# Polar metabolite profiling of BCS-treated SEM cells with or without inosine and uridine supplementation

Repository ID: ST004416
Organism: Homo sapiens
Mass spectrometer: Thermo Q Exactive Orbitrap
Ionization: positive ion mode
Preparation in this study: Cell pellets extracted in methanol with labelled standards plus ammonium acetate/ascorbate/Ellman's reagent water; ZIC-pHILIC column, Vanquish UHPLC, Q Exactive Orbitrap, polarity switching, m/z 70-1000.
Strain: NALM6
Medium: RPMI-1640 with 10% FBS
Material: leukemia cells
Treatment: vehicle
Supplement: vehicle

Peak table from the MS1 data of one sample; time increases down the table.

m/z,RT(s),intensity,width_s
236.998,687,7.8e4,19
314.964,687,6.2e4,19
139.002,687,6.1e4,13
175.024,687,5.4e4,9
161.096,687,5.3e4,15
389.032,688,6.8e5,19
243.026,688,8.9e4,21
528.941,688,8.6e4,30
422.035,688,6.5e4,14
405.007,689,1.5e5,20
176.995,689,9.9e4,18
139.018,689,8.1e4,33
618.448,691,1.5e5,44
269.029,691,1.3e5,25
231.097,692,6.2e5,7
278.087,692,3.3e5,5
319.077,692,2.4e5,5
232.081,692,2.2e5,6
264.071,692,1.7e5,17
164.103,692,1.1e5,7
246.061,692,6.0e4,13
357.042,693,2.0e5,37
163.079,693,7.6e4,71
322.992,694,7.6e5,21
362.985,694,1.5e5,25
358.367,694,6.0e4,52
310.310,694,5.7e4,55
417.970,695,9.9e4,15
432.055,695,8.1e4,14
341.003,696,4.2e5,22
606.084,696,2.7e5,14
570.457,696,6.6e4,100
450.066,696,5.9e4,9
345.042,696,5.6e4,11
445.110,696,5.5e4,8
363.066,698,7.9e4,11
147.055,699,5.3e4,22
184.082,700,5.6e4,28
166.071,702,8.4e5,9
231.097,702,4.9e5,6
249.108,702,4.0e5,6
257.077,702,3.0e5,6
185.092,702,2.1e5,11
239.066,702,1.9e5,9
232.081,702,1.8e5,7
275.087,702,1.8e5,6
296.097,702,1.7e5,8
293.098,702,1.1e5,18
430.090,702,1.0e5,7
488.124,702,8.6e4,25
251.046,704,6.2e4,16
369.249,705,2.5e5,38
477.368,705,8.0e4,195
181.090,705,7.8e4,102
247.045,705,7.0e4,13
131.053,705,6.5e4,20
378.066,706,6.7e5,18
271.006,706,3.4e5,15
398.995,706,1.8e5,19
112.051,706,9.9e4,22
708.487,706,7.5e4,127
214.099,706,7.1e4,53
266.050,707,9.8e5,14
505.960,707,7.9e5,20
249.024,707,6.7e5,13
383.021,707,6.4e5,21
286.979,707,1.9e5,15
546.988,707,1.8e5,20
527.941,707,8.7e4,26
706.654,707,7.5e4,31
212.106,707,5.3e4,21
320.061,708,2.2e5,15
464.081,708,1.5e5,11
368.082,708,8.0e4,24
427.026,708,7.8e4,16
409.059,708,7.1e4,15
560.126,708,6.3e4,11
706.081,709,3.4e5,27
399.092,709,2.8e5,14
382.078,709,2.8e5,16
823.595,709,1.5e5,25
522.988,709,7.6e4,19
381.082,709,7.2e4,18
988.313,709,6.1e4,20
404.047,709,5.9e4,11
263.087,711,4.7e5,13
705.938,711,2.5e5,19
405.044,711,2.3e5,15
159.040,711,6.4e4,8
328.075,712,4.1e5,12
433.039,712,1.7e5,18
344.048,712,7.3e4,12
233.027,712,6.6e4,49
823.929,713,1.2e5,17
831.919,713,6.9e4,24
502.244,713,5.8e4,40
370.097,713,5.3e4,12
706.511,714,1.8e5,18
304.023,714,1.4e5,20
215.081,714,1.3e5,57
181.991,714,7.5e4,30
320.001,714,5.4e4,15
823.428,715,1.2e5,14
218.988,715,6.4e4,12
418.961,717,2.6e5,6
185.129,717,1.2e5,37
308.090,717,6.1e4,34
516.120,717,5.3e4,44
425.287,717,5.3e4,18
407.043,718,8.3e5,15
828.590,718,2.1e5,32
827.755,718,1.6e5,24
445.383,718,1.4e5,231
423.017,718,1.1e5,17
396.394,718,1.1e5,113
429.289,718,6.0e4,59
455.022,718,5.7e4,20
271.226,718,5.6e4,40
424.101,719,5.3e5,13
828.256,719,4.9e5,25
176.139,719,3.7e5,28
993.907,719,1.5e5,27
345.050,719,1.2e5,20
485.054,719,1.1e5,19
463.071,719,9.6e4,21
828.089,720,4.1e5,34
302.243,720,1.7e5,161
286.248,720,1.2e5,156
367.050,720,1.1e5,22
993.105,720,6.7e4,34
189.160,721,6.6e5,24
243.965,721,3.6e5,21
710.506,721,2.6e5,25
480.098,721,2.1e5,19
206.055,721,1.4e5,25
343.027,721,8.9e4,19
993.506,722,2.0e5,18
993.707,722,1.8e5,27
993.305,722,1.5e5,20
284.991,722,1.0e5,18
129.139,722,6.5e4,28
464.941,722,6.3e4,19
327.032,722,5.6e4,17
827.922,724,3.3e5,25
321.045,724,1.5e5,43
254.084,724,6.4e4,33
709.933,725,7.0e5,130
709.790,725,5.5e5,112
334.076,725,9.9e4,14
435.076,725,7.9e4,53
214.032,725,6.8e4,85
710.076,726,6.9e5,70
710.363,726,3.5e5,72
621.693,726,1.9e5,25
230.027,726,6.9e4,88
710.219,727,5.7e5,102
709.647,727,2.7e5,33
142.939,727,1.6e5,76
250.051,727,5.9e4,24
503.064,728,1.2e5,28
475.069,728,9.5e4,33
435.219,728,6.5e4,141
621.317,729,4.1e5,86
406.145,731,6.8e4,11
473.032,732,1.1e5,15
409.058,732,9.9e4,12
463.121,733,8.4e4,12
446.094,734,5.7e5,17
445.098,734,1.3e5,17
411.057,734,7.4e4,14
158.081,734,5.2e4,117
339.055,735,2.9e5,15
377.011,735,1.0e5,13
536.007,735,6.9e4,34
621.067,737,1.4e5,36
453.087,737,8.3e4,25
621.442,738,4.0e5,107
451.050,738,1.4e5,21
139.018,738,5.9e4,133
362.041,738,5.5e4,8
116.071,739,8.3e5,31
386.092,740,7.7e4,15
498.109,740,6.0e4,39
243.158,741,2.1e5,26
115.087,741,1.8e5,27
933.668,741,9.0e4,11
621.568,743,3.1e5,30
385.037,744,1.5e5,18
380.082,744,8.7e4,14
405.009,744,7.1e4,17
368.082,745,1.4e5,23
933.833,745,1.0e5,31
442.085,745,6.8e4,13
345.044,745,6.0e4,13
598.068,745,5.5e4,10
406.097,745,5.5e4,13
563.977,746,1.8e5,25
470.114,746,6.4e4,72
562.993,747,1.4e5,24
449.337,747,1.0e5,263
545.965,748,5.6e5,26
586.993,748,3.8e5,24
363.055,748,2.2e5,19
152.057,748,1.5e5,30
377.119,748,7.4e4,13
933.610,748,7.1e4,26
401.011,748,6.1e4,17
988.941,750,2.0e5,6
988.705,750,1.9e5,8
567.947,750,9.9e4,24
988.765,751,2.0e5,7
933.778,751,1.0e5,26
373.037,751,9.5e4,19
347.072,752,3.0e5,14
988.527,752,1.9e5,17
351.055,752,9.7e4,30
933.723,754,1.1e5,10
933.946,754,9.0e4,12
988.352,754,7.8e4,12
934.002,754,7.4e4,10
520.105,754,6.1e4,18
988.646,756,1.8e5,16
988.469,758,1.6e5,14
988.410,759,1.2e5,18
455.080,759,1.2e5,13
988.881,759,1.1e5,24
144.102,760,2.4e5,30
933.888,760,8.9e4,12
490.971,760,6.4e4,18
988.823,762,1.7e5,11
393.003,762,1.4e5,19
371.021,763,7.8e5,18
161.128,763,5.9e5,26
988.589,763,1.8e5,6
386.995,763,1.6e5,18
348.056,763,7.2e4,18
331.029,764,2.8e5,18
933.665,764,8.0e4,16
372.025,766,1.1e5,19
706.367,770,5.7e4,26
164.920,771,1.1e5,68
164.091,772,7.5e4,142
172.982,772,5.5e4,20
216.632,774,7.9e4,18
343.027,775,5.9e4,14
118.089,776,7.9e4,16
188.176,777,3.1e5,356
157.080,777,2.4e5,124
234.982,777,9.8e4,14
338.071,777,6.3e4,19
988.586,780,8.3e4,21
339.055,783,2.3e5,14
712.217,783,9.8e4,13
464.007,784,1.9e5,19
827.754,784,1.2e5,23
618.323,784,1.1e5,36
621.819,784,1.1e5,24
382.014,784,8.5e4,17
445.098,784,5.4e4,8
425.139,785,3.1e5,15
353.118,785,1.3e5,14
383.129,785,9.5e4,13
322.102,785,8.9e4,11
712.360,785,8.4e4,6
422.035,785,7.6e4,15
688.111,785,7.1e4,7
344.086,785,5.7e4,5
194.045,787,6.7e5,13
555.146,787,5.2e5,15
621.192,787,3.5e5,54
681.100,787,2.5e5,9
441.134,787,2.1e5,14
344.041,787,2.0e5,13
344.036,787,1.6e5,15
339.103,787,1.3e5,9
222.039,787,1.1e5,13
711.935,787,9.5e4,6
933.778,787,8.4e4,13
276.071,788,9.9e5,13
286.055,788,9.9e5,12
212.055,788,5.3e5,13
367.134,788,5.2e5,15
347.072,788,4.7e5,14
73.902,788,4.3e5,11
617.947,788,2.2e5,5
240.050,788,2.1e5,12
385.072,788,1.4e5,12
73.901,788,1.2e5,13
988.647,788,1.0e5,12
706.368,788,9.4e4,7
619.193,788,7.4e4,8
80.518,788,5.3e4,9
258.060,789,5.0e5,13
366.040,789,4.7e5,18
660.172,789,2.2e5,9
687.109,789,2.1e5,11
492.182,789,1.8e5,12
129.018,789,1.1e5,12
419.081,789,1.0e5,69
785.076,789,1.0e5,11
176.034,789,9.9e4,14
111.007,789,9.2e4,13
166.050,789,8.8e4,14
87.008,789,8.5e4,12
250.051,789,8.0e4,29
400.053,789,7.5e4,13
407.054,789,7.4e4,15
138.019,789,7.3e4,19
214.099,789,6.4e4,27
432.280,789,6.2e4,62
867.036,789,6.1e4,7
828.255,790,2.5e5,25
152.034,790,1.2e5,21
556.149,790,1.2e5,17
710.649,790,1.2e5,15
659.670,790,8.7e4,20
443.304,790,7.3e4,113
299.087,790,7.0e4,9
268.045,790,6.9e4,11
85.028,790,6.6e4,13
426.050,790,5.6e4,12
369.053,790,5.4e4,15
714.809,791,2.3e5,15
779.517,791,1.4e5,18
388.022,791,1.2e5,18
857.569,791,7.5e4,8
344.050,793,2.1e5,8
344.227,793,1.1e5,19
779.335,793,8.1e4,15
234.077,794,3.1e5,45
779.698,794,1.1e5,17
779.881,794,1.0e5,14
714.558,795,2.5e5,17
714.725,796,3.0e5,21
779.426,796,1.5e5,12
476.196,796,7.4e4,12
485.990,796,5.4e4,15
714.641,797,2.6e5,23
714.474,799,1.9e5,13
659.824,799,1.2e5,15
459.074,799,5.4e4,30
118.079,800,4.7e5,126
110.071,800,2.0e5,43
779.790,800,8.7e4,13
712.219,802,6.8e4,37
857.368,802,5.5e4,19
130.086,803,7.6e5,23
164.085,803,2.2e5,116
715.059,803,9.9e4,35
154.130,803,6.8e4,25
147.113,805,7.4e5,20
90.095,805,1.4e5,22
199.091,806,7.0e4,25
154.124,807,2.7e5,23
177.109,807,1.3e5,20
136.100,807,1.2e5,24
129.102,807,8.0e4,42
84.081,807,5.4e4,24
714.391,808,8.7e4,7
617.696,808,5.5e4,19
137.116,809,1.1e5,22
365.105,812,5.3e4,36
266.172,815,6.5e4,58
214.032,815,6.3e4,36
621.944,818,6.2e4,13
118.090,823,9.1e4,19
386.996,823,6.4e4,16
393.003,824,7.7e4,24
371.021,825,3.1e5,20
349.040,827,1.9e5,20
366.066,829,6.0e5,22
185.117,830,1.4e5,25
560.109,831,7.3e4,18
401.032,831,5.9e4,32
70.065,832,2.4e5,10
281.029,832,6.8e4,23
175.103,833,7.8e4,15
428.036,833,7.3e4,15
175.111,834,5.5e5,13
175.109,834,2.0e5,18
119.086,836,1.9e5,32
157.108,836,1.2e5,27
177.126,836,7.4e4,23
828.757,836,5.9e4,11
175.055,837,2.0e5,8
175.134,837,1.1e5,20
295.068,837,5.5e4,25
130.097,838,5.1e5,32
219.083,838,1.7e5,23
253.096,838,1.1e5,26
779.517,838,7.6e4,8
712.362,838,6.7e4,15
238.115,838,5.8e4,24
158.092,839,6.7e5,31
184.130,839,4.4e5,32
270.148,839,2.3e5,81
185.136,839,2.2e5,30
207.109,839,1.7e5,26
187.131,839,1.5e5,25
75.075,839,1.4e5,12
